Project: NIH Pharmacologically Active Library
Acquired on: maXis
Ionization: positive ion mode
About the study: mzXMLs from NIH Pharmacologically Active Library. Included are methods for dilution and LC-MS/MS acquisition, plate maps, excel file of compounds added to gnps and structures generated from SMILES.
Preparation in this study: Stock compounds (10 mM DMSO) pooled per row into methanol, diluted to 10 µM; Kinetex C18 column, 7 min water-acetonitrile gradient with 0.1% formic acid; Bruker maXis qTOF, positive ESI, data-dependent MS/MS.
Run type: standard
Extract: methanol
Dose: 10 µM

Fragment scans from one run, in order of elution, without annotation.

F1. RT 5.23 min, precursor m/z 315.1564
```text
70.0112|69
74.0549|79
81.9090|51
105.0714|81
116.1089|61
135.1174|999
140.9104|55
141.0711|93
142.0017|61
154.0168|89
161.0839|118
171.1020|91
203.1254|69
221.0195|73
237.0048|63
240.1713|73
260.0611|55
262.0452|77
298.9806|77
299.0976|67
312.2963|67
313.2396|57
```

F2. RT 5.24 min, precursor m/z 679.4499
```text
106.0017|266
135.1189|260
210.9694|260
230.8436|254
268.0136|242
273.1603|260
369.1786|236
388.9162|339
399.4112|236
406.2060|242
437.0070|297
437.1891|442
438.1746|242
453.1727|309
458.2884|291
559.1383|218
621.0968|218
648.8757|230
654.5003|224
677.3348|254
677.4313|260
679.4438|999
```

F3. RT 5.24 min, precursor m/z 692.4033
```text
98.1013|348
171.1176|188
222.0831|325
246.0739|217
258.0717|205
269.0671|200
276.1818|314
281.1556|240
283.9224|188
303.1143|183
326.0314|194
337.1339|200
367.8184|251
381.3931|223
422.0217|234
433.2206|285
437.1907|999
437.2775|228
438.1876|440
456.2242|234
565.1361|263
684.7885|320
```

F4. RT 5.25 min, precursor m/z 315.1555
```text
65.0143|94
78.8841|68
88.9683|79
90.1002|76
93.0695|68
98.9488|86
107.0834|176
108.0907|123
119.0787|86
125.9515|66
130.8831|76
134.8645|88
135.0125|80
135.1161|999
136.1212|375
163.0438|68
165.0691|71
184.0265|83
194.9107|89
227.0399|74
263.9204|66
292.0928|68
```

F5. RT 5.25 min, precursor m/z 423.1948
```text
63.0759|263
121.0940|239
135.9762|180
160.9853|233
173.0810|257
215.9008|299
220.1267|305
231.9637|311
245.9146|215
246.9394|287
261.0730|239
268.0005|209
283.0007|257
313.1690|197
313.2078|251
331.2088|263
344.8132|275
345.1274|317
348.8200|197
349.8802|299
364.0375|257
423.1952|999
```

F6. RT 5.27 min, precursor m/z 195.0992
```text
95.0491|394
107.0741|236
113.9444|87
116.0125|203
118.0580|145
120.9516|211
121.0309|999
122.0267|50
128.9806|199
149.0624|187
151.9366|46
152.0716|158
154.0637|220
156.1757|149
156.9753|153
166.0860|83
166.1321|166
167.0750|133
168.0786|211
169.0773|174
174.9801|182
```

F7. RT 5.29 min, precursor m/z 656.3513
```text
107.0851|80
135.1162|999
136.1201|91
176.0728|88
179.0350|85
232.8772|71
295.1658|119
297.1525|76
310.1600|134
312.1973|136
313.1857|91
323.1617|74
327.1588|598
328.1617|143
329.1668|86
330.1997|143
335.0924|63
437.1945|85
597.3026|67
638.3479|237
639.3404|72
656.3517|90
```

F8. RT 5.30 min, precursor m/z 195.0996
```text
57.0722|156
87.0954|34
93.0313|272
94.0226|272
95.0492|550
109.0500|353
115.0498|306
117.9520|190
121.0277|999
132.0594|299
146.0864|333
149.0603|843
150.0534|211
156.9552|224
164.0479|313
```

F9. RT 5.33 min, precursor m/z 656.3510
```text
78.0906|319
106.1000|378
135.1149|680
250.1713|437
273.1764|411
283.9455|378
295.1040|353
295.1826|445
310.1540|453
328.1656|999
330.0757|319
347.0822|378
374.9094|369
390.9989|361
392.8547|353
438.1848|353
468.8079|386
475.1208|386
561.1491|453
581.2269|327
591.2263|378
651.1229|327
```

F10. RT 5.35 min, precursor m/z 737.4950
```text
49.9153|47
133.9850|42
225.0494|40
275.2116|66
276.2339|57
291.1608|38
305.1369|43
321.1576|44
341.9650|44
366.9055|37
394.8646|47
410.8875|58
437.2054|40
438.1965|38
440.2028|44
459.1566|42
554.4730|42
683.1832|41
689.3305|44
723.5283|37
735.0090|60
737.5017|999
```

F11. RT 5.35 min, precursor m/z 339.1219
```text
94.0744|139
125.0949|118
133.0645|100
153.8731|131
200.9155|110
201.0530|129
202.0673|161
203.0719|521
204.0799|100
220.0724|190
238.0399|999
239.0432|266
240.0370|157
241.0487|127
248.0410|104
252.0632|112
256.0525|441
258.0450|186
279.0651|200
284.0557|108
297.0845|110
331.2369|135
```

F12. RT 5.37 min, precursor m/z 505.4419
```text
70.9937|41
86.0045|40
97.0669|46
113.8741|38
114.1269|141
120.0949|42
135.1140|50
139.0029|37
157.1336|71
158.1340|41
176.1341|40
223.1308|42
229.8945|46
243.0541|49
250.1789|40
251.2046|44
253.2265|999
254.2291|262
255.2237|42
354.9048|44
380.1028|38
420.8072|39
```

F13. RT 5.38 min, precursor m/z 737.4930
```text
95.8588|166
203.0313|174
275.1864|166
298.9386|163
339.9218|178
354.8448|141
369.9123|185
371.1574|163
380.1378|178
393.3199|148
437.1798|252
438.1974|159
461.1935|200
462.7977|148
485.2737|159
521.1152|163
521.7879|166
523.4623|196
605.4462|141
608.4373|170
624.4131|163
737.4908|999
```

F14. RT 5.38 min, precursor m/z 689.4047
```text
102.0653|59
258.7654|51
289.0151|50
303.1207|100
304.1284|53
312.9888|56
321.3754|47
344.6906|56
424.1372|50
425.0067|47
426.7523|50
437.0850|55
437.1920|999
437.3930|47
438.1924|404
439.1939|77
460.8046|53
471.1632|53
475.8711|51
512.0813|51
514.1507|67
687.3309|48
```

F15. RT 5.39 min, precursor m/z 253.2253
```text
88.1237|199
93.0677|189
95.8903|209
97.1025|204
105.0714|270
107.0854|184
112.9967|275
114.1309|178
132.9919|229
141.0262|209
152.9565|194
157.1351|999
158.1394|204
158.9765|219
170.9458|168
182.0985|224
184.1049|240
221.1260|194
234.9166|199
236.9466|235
246.0708|229
253.2285|938
```

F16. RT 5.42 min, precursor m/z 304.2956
```text
91.0555|999
121.1007|233
141.9662|260
143.9748|224
144.0441|198
146.0961|189
153.0280|220
169.8521|216
170.1090|185
185.0433|198
188.8942|233
196.9077|233
202.8703|198
207.0304|207
208.8040|194
211.9448|194
212.2408|731
213.2428|189
225.0054|185
234.9656|224
235.0357|220
243.1821|202
```

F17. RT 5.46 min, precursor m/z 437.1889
```text
103.0453|215
117.0999|215
119.0807|205
122.1302|315
133.0658|639
175.0165|230
209.1004|230
211.0284|285
216.0737|220
234.1488|210
245.1196|210
253.1746|225
272.9073|230
285.1145|230
296.8510|285
303.1255|425
318.8837|270
320.9449|280
338.9110|220
350.9948|230
418.9204|225
437.1923|999
```

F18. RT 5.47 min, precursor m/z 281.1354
```text
89.9436|52
90.0607|320
103.0566|385
105.0714|653
111.0126|294
129.9500|287
133.0650|999
134.0708|450
153.1044|255
182.0960|248
185.1247|268
210.1263|144
213.1434|209
261.1442|85
272.1385|353
278.8978|294
```

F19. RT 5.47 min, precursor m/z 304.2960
```text
74.0122|241
91.0571|505
106.9733|439
118.0646|285
119.8446|143
132.9301|505
133.0632|702
155.8925|461
175.0271|461
212.2374|999
213.2364|483
216.1059|450
216.9523|461
272.0466|285
280.1456|428
302.1901|132
304.2943|790
```

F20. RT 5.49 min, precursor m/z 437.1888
```text
105.0695|203
106.0798|190
107.0907|217
119.0963|212
133.0628|296
135.0312|265
135.0798|208
144.0561|190
160.9654|186
181.0581|234
205.0963|221
217.0608|195
218.0560|217
220.1743|203
238.9272|217
249.0933|203
266.0528|195
295.8985|190
307.0221|199
337.2496|221
380.2711|208
437.1910|999
```

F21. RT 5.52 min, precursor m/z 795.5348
```text
179.1052|308
252.1206|302
265.0661|265
267.0529|191
294.1679|222
322.0077|222
401.4700|222
422.8476|259
470.2527|191
487.0166|234
511.0646|259
516.1120|240
517.2339|210
548.3235|204
551.0721|185
559.1472|321
565.1403|204
590.9892|216
615.8444|234
618.7917|210
635.7951|191
795.5395|999
```

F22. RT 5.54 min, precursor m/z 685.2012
```text
134.9824|210
230.1182|269
246.9925|252
266.1691|269
298.0334|365
299.0182|269
328.1189|258
329.7650|236
353.1490|204
354.0941|999
355.1025|252
355.8509|231
356.0935|424
359.0679|236
372.0940|285
406.9040|226
408.9622|210
415.8293|274
475.3163|231
536.0794|220
539.2037|279
634.5212|215
```

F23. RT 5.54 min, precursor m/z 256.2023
```text
71.9361|147
83.0096|246
84.0264|199
107.0843|229
122.0090|186
128.0667|242
131.0681|182
134.9269|199
134.9824|151
148.0777|156
148.9825|177
156.0786|186
171.0999|999
172.1053|242
182.0851|246
184.1165|290
198.1186|195
203.0600|182
212.0025|143
232.9408|147
245.0538|160
256.2045|528
```

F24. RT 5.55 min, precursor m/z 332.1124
```text
81.9233|129
88.0527|205
116.0124|223
123.0474|233
154.0188|999
156.0137|150
168.0694|195
168.9478|157
190.0392|132
196.0700|122
212.0793|195
213.0732|146
214.1030|132
230.0488|160
230.1877|160
233.0064|153
235.0141|143
235.0415|153
241.0851|185
253.1108|216
276.0555|345
316.0850|139
```

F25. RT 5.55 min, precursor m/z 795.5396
```text
180.1082|94
194.9211|109
197.1253|112
260.0544|137
327.1606|100
331.2050|106
343.1114|100
344.2368|94
400.9319|117
425.1510|232
427.1150|112
429.1947|169
430.8044|103
465.1651|137
474.0891|109
488.8236|129
550.8152|109
681.2145|97
696.2996|132
751.9371|132
754.8162|146
795.5409|999
```

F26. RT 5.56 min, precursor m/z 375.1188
```text
110.1063|491
125.8801|228
158.0994|771
158.1194|754
159.1221|999
174.0014|315
207.0561|666
231.0463|964
235.0601|841
277.1651|666
279.0571|789
281.2491|175
291.0089|88
304.0784|789
313.1974|579
316.8820|736
359.9404|508
```

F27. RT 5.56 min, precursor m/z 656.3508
```text
73.0325|106
122.0553|90
135.1165|999
136.1231|222
159.0367|78
177.2272|85
294.7899|97
295.1736|157
299.0804|83
327.1177|106
327.1526|434
328.1613|226
329.1651|83
330.2119|154
331.2113|115
336.1900|85
340.1945|124
464.3245|83
489.1454|83
638.3354|270
639.3567|180
656.3466|113
```

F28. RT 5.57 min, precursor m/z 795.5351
```text
212.2694|126
357.1703|147
375.1162|373
376.1266|141
377.1208|226
401.2511|102
409.1760|96
438.0770|135
438.1895|132
439.0899|144
447.2435|96
487.9576|93
500.2700|102
538.7514|102
566.3386|114
568.7332|99
578.4239|93
584.0525|93
608.3162|144
619.0351|138
692.8854|105
795.5447|999
```

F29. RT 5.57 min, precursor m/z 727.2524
```text
375.1242|999
376.1265|240
377.1211|292
378.1237|45
```

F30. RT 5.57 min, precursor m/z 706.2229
```text
203.0725|49
238.0421|288
239.0444|67
240.0379|103
256.0505|322
257.0570|70
258.0492|115
266.0349|72
279.0668|142
281.0624|94
284.0493|104
297.0792|999
298.0811|235
299.0748|373
300.0813|64
353.1402|921
354.1453|205
355.1375|180
356.1327|69
356.1527|83
375.1225|120
376.1273|42
```
